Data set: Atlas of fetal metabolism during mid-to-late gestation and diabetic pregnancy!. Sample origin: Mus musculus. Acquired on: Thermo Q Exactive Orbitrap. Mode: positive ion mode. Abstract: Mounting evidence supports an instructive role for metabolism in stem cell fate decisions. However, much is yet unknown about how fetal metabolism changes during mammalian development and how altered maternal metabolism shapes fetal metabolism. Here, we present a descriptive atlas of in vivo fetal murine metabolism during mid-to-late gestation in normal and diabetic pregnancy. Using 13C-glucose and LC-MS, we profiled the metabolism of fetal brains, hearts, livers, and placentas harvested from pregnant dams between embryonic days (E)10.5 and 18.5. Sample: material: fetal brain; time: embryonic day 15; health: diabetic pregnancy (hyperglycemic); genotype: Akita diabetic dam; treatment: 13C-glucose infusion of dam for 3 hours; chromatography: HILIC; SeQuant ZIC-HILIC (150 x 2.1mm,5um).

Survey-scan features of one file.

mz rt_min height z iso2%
122.0600 3.37 9.1e3 - -
220.1085 3.42 1.6e5 - -
217.0819 3.42 4.5e4 - -
479.1907 3.42 2.9e4 - -
434.0373 3.42 1.7e4 - -
241.9999 3.42 1.4e4 - -
220.0301 3.47 1.9e5 1 -
184.0964 3.47 1.0e5 - -
135.0754 3.47 5.3e4 - -
220.1318 3.47 4.1e4 - -
264.0811 3.47 3.6e4 - -
257.1121 3.47 3.0e4 - -
98.0233 3.47 2.9e4 - -
346.0724 3.47 2.9e4 - -
245.1176 3.47 2.7e4 - -
173.0804 3.47 2.0e4 - -
255.1444 3.47 1.5e4 - -
311.1261 3.47 1.5e4 - -
233.1126 3.47 1.4e4 - -
247.1173 3.47 1.4e4 - -
434.3334 3.47 1.3e4 - -
166.0495 3.47 1.0e4 - -
324.0905 3.53 9.4e4 - -
90.0554 3.53 9.4e4 - -
182.0557 3.53 8.7e4 - -
220.0998 3.53 2.6e4 - -
133.0792 3.53 1.8e4 - -
191.1022 3.53 1.4e4 - -
251.0770 3.53 1.3e4 - -
245.1489 3.58 1.7e5 1 -
220.2053 3.58 1.6e5 - -
212.1771 3.58 1.1e5 - -
242.1122 3.58 7.7e4 - -
200.0914 3.58 5.5e4 - -
220.0860 3.58 4.4e4 - -
220.0939 3.58 3.3e4 - -
212.1143 3.58 2.5e4 - -
427.1539 3.58 2.1e4 - -
175.1074 3.58 1.9e4 - -
180.0863 3.58 1.5e4 - -
145.0686 3.58 1.5e4 - -
469.1950 3.58 1.3e4 - -
146.0809 3.63 1.6e5 1 18
195.0963 3.63 9.9e4 - -
245.0947 3.63 6.9e4 1 -
139.0499 3.63 5.7e4 - -
188.0914 3.63 4.7e4 - -
211.9958 3.63 4.0e4 - -
214.0682 3.63 4.0e4 - -
342.2011 3.63 4.0e4 - -
182.0477 3.63 4.0e4 - -
126.0661 3.63 3.7e4 - -
234.9817 3.63 3.1e4 - -
246.1443 3.63 2.4e4 - -
169.0855 3.63 1.7e4 - -
100.1123 3.63 1.6e4 - -
391.9595 3.63 1.5e4 - -
225.1340 3.63 1.5e4 - -
162.1121 3.63 1.2e4 - -
141.0907 3.63 1.2e4 - -
270.1804 3.63 1.1e4 - -
438.3776 3.63 1.0e4 - -
220.1443 3.69 1.1e5 1 -
328.1379 3.69 6.5e4 1 -
190.0141 3.69 6.2e4 - -
218.1018 3.69 5.7e4 - -
185.0588 3.69 5.3e4 - -
174.0756 3.69 5.3e4 - -
186.0756 3.69 3.6e4 - -
401.1010 3.69 3.4e4 - -
137.0586 3.69 3.3e4 - -
235.1170 3.69 3.1e4 - -
423.0829 3.69 2.2e4 - -
355.1712 3.69 2.1e4 - -
124.0392 3.69 2.0e4 - -
205.1180 3.69 2.0e4 - -
346.1599 3.69 1.9e4 - -
262.1431 3.69 1.6e4 - -
132.0252 3.69 1.5e4 - -
176.0703 3.69 1.5e4 - -
271.0921 3.69 1.4e4 - -
215.1386 3.74 1.1e5 - -
171.0760 3.74 1.0e5 - -
126.0218 3.74 3.9e4 - -
146.1173 3.74 3.7e4 - -
258.1693 3.74 3.4e4 - -
334.1580 3.74 2.6e4 - -
114.0507 3.74 2.1e4 - -
156.0651 3.74 1.7e4 - -
414.1258 3.74 1.5e4 - -
295.1491 3.74 1.0e4 - -
333.1757 3.79 7.5e4 - -
166.0778 3.79 6.3e4 - -
114.0790 3.79 5.9e4 - -
302.3043 3.79 2.1e4 - -
371.1662 3.79 1.9e4 - -
198.0429 3.79 1.8e4 - -
300.2887 3.79 1.7e4 - -
282.2208 3.79 1.3e4 - -
141.0655 3.85 1.6e5 - -
